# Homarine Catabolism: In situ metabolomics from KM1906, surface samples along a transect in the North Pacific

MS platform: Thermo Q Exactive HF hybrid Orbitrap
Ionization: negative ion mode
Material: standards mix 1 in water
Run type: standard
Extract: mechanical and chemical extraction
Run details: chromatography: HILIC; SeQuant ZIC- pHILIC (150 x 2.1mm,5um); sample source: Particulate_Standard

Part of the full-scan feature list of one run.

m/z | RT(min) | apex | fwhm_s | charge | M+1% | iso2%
61.018 | 6.08 | 1.6e5 | 10 | - | - | -
212.241 | 6.08 | 9.9e4 | 4 | - | - | -
283.630 | 6.08 | 5.8e4 | 6 | - | - | -
74.993 | 6.10 | 2.2e5 | 57 | - | - | -
63.961 | 6.10 | 7.0e4 | 16 | - | - | -
301.160 | 6.10 | 4.5e4 | 10 | - | - | -
216.124 | 6.12 | 1.3e5 | 10 | - | - | -
168.050 | 6.12 | 1.1e5 | 102 | - | - | -
156.943 | 6.12 | 9.1e4 | 18 | - | - | -
71.013 | 6.12 | 6.9e4 | 61 | - | - | -
337.331 | 6.13 | 8.5e4 | 48 | - | - | -
115.003 | 6.13 | 6.7e4 | 16 | - | - | -
77.968 | 6.15 | 3.1e5 | 566 | - | - | -
172.134 | 6.15 | 1.0e5 | 39 | - | - | -
204.088 | 6.15 | 7.5e4 | 13 | - | - | -
82.040 | 6.16 | 7.4e4 | 7 | - | - | -
276.932 | 6.16 | 6.5e4 | 16 | - | - | -
139.937 | 6.16 | 4.3e4 | 5 | - | - | -
117.018 | 6.18 | 7.5e4 | 21 | - | - | -
109.941 | 6.18 | 6.2e4 | 8 | - | - | -
123.999 | 6.18 | 5.7e4 | 17 | - | - | -
134.972 | 6.19 | 8.2e4 | 97 | - | - | -
219.175 | 6.21 | 7.0e4 | 12 | - | - | -
96.008 | 6.21 | 6.4e4 | 16 | - | - | -
158.126 | 6.22 | 4.3e4 | 7 | - | - | -
154.087 | 6.24 | 2.1e5 | 245 | - | - | -
171.102 | 6.24 | 7.4e4 | 39 | - | - | -
474.286 | 6.24 | 6.1e4 | 16 | - | - | -
146.024 | 6.24 | 5.0e4 | 12 | - | - | -
61.001 | 6.25 | 2.2e5 | 84 | - | - | -
265.148 | 6.25 | 6.4e4 | 20 | - | - | -
292.192 | 6.25 | 6.3e4 | 12 | - | - | -
185.010 | 6.27 | 4.9e4 | 7 | - | - | -
61.998 | 6.28 | 1.8e5 | 237 | - | - | -
157.086 | 6.28 | 5.6e4 | 7 | - | - | -
135.035 | 6.33 | 6.4e4 | 6 | - | - | -
215.083 | 6.34 | 6.9e4 | 16 | - | - | -
96.969 | 6.34 | 5.9e4 | 13 | - | - | -
303.001 | 6.34 | 5.1e4 | 10 | - | - | -
95.984 | 6.34 | 4.8e4 | 15 | - | - | -
99.044 | 6.36 | 6.5e4 | 5 | - | - | -
219.175 | 6.36 | 5.6e4 | 7 | - | - | -
471.943 | 6.37 | 1.4e5 | 7 | - | - | -
164.035 | 6.37 | 5.4e4 | 8 | - | - | -
123.055 | 6.39 | 9.4e4 | 11 | - | - | -
339.124 | 6.40 | 7.9e4 | 14 | - | - | -
211.067 | 6.42 | 4.6e4 | 7 | - | - | -
91.029 | 6.43 | 1.3e5 | 10 | - | - | -
132.056 | 6.43 | 1.2e5 | 13 | - | - | -
105.045 | 6.43 | 8.6e4 | 7 | - | - | -
135.035 | 6.43 | 6.8e4 | 11 | - | - | -
269.249 | 6.43 | 6.5e4 | 9 | - | - | -
78.973 | 6.43 | 4.1e4 | 7 | - | - | -
100.985 | 6.45 | 1.6e5 | 112 | - | - | -
94.931 | 6.45 | 9.0e4 | 18 | - | - | -
139.937 | 6.45 | 6.2e4 | 9 | - | - | -
112.998 | 6.45 | 5.3e4 | 14 | - | - | -
212.240 | 6.46 | 8.7e4 | 6 | - | - | -
279.060 | 6.48 | 9.0e4 | 15 | - | - | -
63.961 | 6.48 | 5.5e4 | 8 | - | - | -
87.008 | 6.50 | 5.3e4 | 15 | - | - | -
312.172 | 6.50 | 5.2e4 | 23 | - | - | -
406.953 | 6.51 | 3.0e5 | 38 | - | - | -
198.954 | 6.53 | 8.0e4 | 31 | - | - | -
115.003 | 6.53 | 7.0e4 | 11 | - | - | -
114.935 | 6.54 | 1.6e5 | 15 | - | - | -
227.058 | 6.54 | 1.0e5 | 11 | - | - | -
238.128 | 6.54 | 9.4e4 | 40 | - | - | -
168.015 | 6.54 | 8.9e4 | 25 | - | - | -
109.040 | 6.56 | 2.6e5 | 5 | - | - | -
86.024 | 6.56 | 1.1e5 | 19 | - | - | -
248.080 | 6.56 | 7.1e4 | 6 | - | - | -
219.175 | 6.56 | 5.8e4 | 15 | - | - | -
82.040 | 6.57 | 9.3e4 | 6 | - | - | -
123.055 | 6.57 | 9.2e4 | 5 | - | - | -
407.953 | 6.57 | 6.6e4 | 14 | - | - | -
129.055 | 6.57 | 5.9e4 | 10 | - | - | -
150.016 | 6.59 | 2.0e5 | 37 | - | - | -
132.056 | 6.59 | 1.3e5 | 5 | - | - | -
107.049 | 6.59 | 4.8e4 | 6 | - | - | -
61.037 | 6.59 | 4.6e4 | 6 | - | - | -
112.016 | 6.60 | 6.6e4 | 37 | - | - | -
215.082 | 6.60 | 5.1e4 | 10 | - | - | -
130.039 | 6.62 | 9.0e4 | 18 | - | - | -
74.990 | 6.63 | 5.8e4 | 15 | - | - | -
100.039 | 6.63 | 5.4e4 | 6 | - | - | -
123.963 | 6.65 | 4.4e4 | 14 | - | - | -
171.102 | 6.68 | 6.2e4 | 14 | - | - | -
75.993 | 6.69 | 6.0e4 | 7 | - | - | -
134.972 | 6.71 | 6.7e4 | 6 | - | - | -
113.023 | 6.71 | 5.9e4 | 20 | - | - | -
303.001 | 6.72 | 1.0e5 | 9 | - | - | -
297.153 | 6.72 | 6.5e4 | 5 | - | - | -
115.003 | 6.74 | 8.6e4 | 36 | - | - | -
80.011 | 6.74 | 8.1e4 | 87 | - | - | -
109.040 | 6.77 | 2.9e5 | 5 | - | - | -
82.040 | 6.77 | 1.9e5 | 4 | - | - | -
65.013 | 6.77 | 1.5e5 | 5 | - | - | -
92.024 | 6.77 | 1.4e5 | 5 | - | - | -
227.073 | 6.77 | 1.3e5 | 25 | - | - | -
379.978 | 6.77 | 1.2e5 | 35 | - | - | -
123.055 | 6.77 | 1.2e5 | 8 | - | - | -
149.046 | 6.77 | 1.0e5 | 26 | - | - | -
204.088 | 6.77 | 1.0e5 | 19 | - | - | -
131.090 | 6.78 | 2.5e5 | 51 | - | - | -
114.935 | 6.78 | 1.7e5 | 4 | - | - | -
117.018 | 6.78 | 9.1e4 | 95 | - | - | -
292.192 | 6.78 | 7.2e4 | 16 | - | - | -
300.980 | 6.80 | 9.8e4 | 16 | - | - | -
157.011 | 6.80 | 7.2e4 | 7 | - | - | -
176.991 | 6.80 | 4.5e4 | 5 | - | - | -
147.048 | 6.81 | 2.0e5 | 31 | - | - | -
311.092 | 6.81 | 1.5e5 | 21 | - | - | -
169.098 | 6.81 | 1.1e5 | 31 | - | - | -
159.066 | 6.81 | 4.8e4 | 7 | - | - | -
84.008 | 6.83 | 1.1e5 | 73 | - | - | -
91.980 | 6.83 | 5.2e4 | 10 | - | - | -
114.935 | 6.84 | 2.1e5 | 4 | - | - | -
79.956 | 6.84 | 1.5e5 | 20 | - | - | -
322.009 | 6.84 | 1.3e5 | 33 | - | - | -
212.132 | 6.84 | 1.2e5 | 48 | - | - | -
98.024 | 6.86 | 2.1e5 | 65 | - | - | -
135.035 | 6.86 | 9.0e4 | 15 | - | - | -
228.055 | 6.86 | 8.8e4 | 9 | - | - | -
93.044 | 6.86 | 7.8e4 | 24 | - | - | -
227.077 | 6.87 | 1.3e5 | 17 | - | - | -
146.024 | 6.87 | 6.2e4 | 34 | - | - | -
114.935 | 6.89 | 1.8e5 | 47 | - | - | -
71.013 | 6.89 | 8.1e4 | 10 | - | - | -
329.103 | 6.89 | 5.8e4 | 16 | - | - | -
61.115 | 6.90 | 1.3e5 | 13 | - | - | -
143.045 | 6.90 | 9.9e4 | 33 | - | - | -
112.998 | 6.90 | 9.0e4 | 24 | - | - | -
184.044 | 6.92 | 2.6e5 | 22 | - | - | -
356.015 | 6.92 | 7.8e4 | 11 | - | - | -
61.018 | 6.93 | 2.6e5 | 7 | - | - | -
212.241 | 6.93 | 1.5e5 | 19 | - | - | -
427.106 | 6.93 | 1.1e5 | 10 | - | - | -
124.971 | 6.93 | 9.5e4 | 23 | - | - | -
110.975 | 6.93 | 7.1e4 | 5 | - | - | -
91.029 | 6.95 | 2.8e5 | 6 | - | - | -
120.056 | 6.95 | 1.4e5 | 9 | - | - | -
94.931 | 6.95 | 1.3e5 | 19 | - | - | -
129.055 | 6.95 | 6.5e4 | 34 | - | - | -
78.966 | 6.96 | 2.7e5 | 112 | - | - | -
97.947 | 6.96 | 9.2e4 | 21 | - | - | -
164.035 | 6.96 | 7.4e4 | 16 | - | - | -
215.082 | 6.96 | 6.7e4 | 14 | - | - | -
192.044 | 6.96 | 5.9e4 | 12 | - | - | -
95.028 | 6.98 | 1.2e5 | 13 | - | - | -
278.037 | 6.98 | 1.0e5 | 28 | - | - | -
109.941 | 6.98 | 4.6e4 | 6 | - | - | -
96.008 | 6.99 | 7.5e4 | 15 | - | - | -
114.019 | 6.99 | 7.0e4 | 10 | - | - | -
104.034 | 6.99 | 6.1e4 | 4 | - | - | -
82.029 | 7.01 | 1.6e5 | 14 | - | - | -
68.013 | 7.01 | 1.4e5 | 31 | - | - | -
86.024 | 7.01 | 1.3e5 | 11 | - | - | -
84.044 | 7.01 | 7.7e4 | 14 | - | - | -
158.934 | 7.01 | 5.8e4 | 5 | - | - | -
258.051 | 7.02 | 7.5e4 | 13 | - | - | -
171.102 | 7.02 | 6.0e4 | 10 | - | - | -
101.023 | 7.02 | 6.0e4 | 10 | - | - | -
273.884 | 7.04 | 6.3e4 | 13 | - | - | -
123.968 | 7.04 | 5.9e4 | 9 | - | - | -
241.218 | 7.05 | 6.0e4 | 7 | - | - | -
219.175 | 7.10 | 7.9e4 | 14 | - | - | -
215.082 | 7.13 | 6.2e4 | 14 | - | - | -
283.630 | 7.16 | 5.4e4 | 12 | - | - | -
104.034 | 7.16 | 5.1e4 | 9 | - | - | -
339.904 | 7.17 | 1.1e5 | 98 | - | - | -
185.154 | 7.17 | 5.2e4 | 12 | - | - | -
397.989 | 7.19 | 1.0e5 | 21 | - | - | -
171.066 | 7.19 | 7.7e4 | 19 | - | - | -
177.033 | 7.22 | 2.9e5 | 76 | - | - | -
201.113 | 7.22 | 7.5e4 | 12 | - | - | -
174.961 | 7.22 | 6.1e4 | 9 | - | - | -
124.016 | 7.22 | 4.5e4 | 12 | - | - | -
138.019 | 7.25 | 1.2e5 | 157 | - | - | -
94.931 | 7.26 | 1.0e5 | 26 | - | - | -
95.984 | 7.26 | 6.9e4 | 45 | - | - | -
227.074 | 7.28 | 1.2e5 | 30 | - | - | -
78.966 | 7.29 | 2.5e5 | 73 | - | - | -
116.949 | 7.29 | 5.5e4 | 21 | - | - | -
227.058 | 7.31 | 1.1e5 | 45 | - | - | -
95.028 | 7.31 | 7.1e4 | 4 | - | - | -
212.938 | 7.31 | 6.3e4 | 16 | - | - | -
158.016 | 7.31 | 5.7e4 | 6 | - | - | -
72.992 | 7.31 | 4.8e4 | 14 | - | - | -
471.943 | 7.35 | 1.2e5 | 14 | - | - | -
74.990 | 7.37 | 5.8e4 | 7 | - | - | -
293.891 | 7.38 | 5.5e4 | 8 | - | - | -
71.013 | 7.43 | 7.0e4 | 14 | - | - | -
211.787 | 7.43 | 5.7e4 | 8 | - | - | -
96.008 | 7.44 | 8.6e4 | 53 | - | - | -
198.954 | 7.44 | 6.1e4 | 13 | - | - | -
116.071 | 7.46 | 3.1e5 | 21 | - | - | -
178.071 | 7.46 | 2.9e5 | 22 | - | - | -
95.975 | 7.46 | 2.4e5 | 27 | - | - | -
227.078 | 7.46 | 1.1e5 | 24 | - | - | -
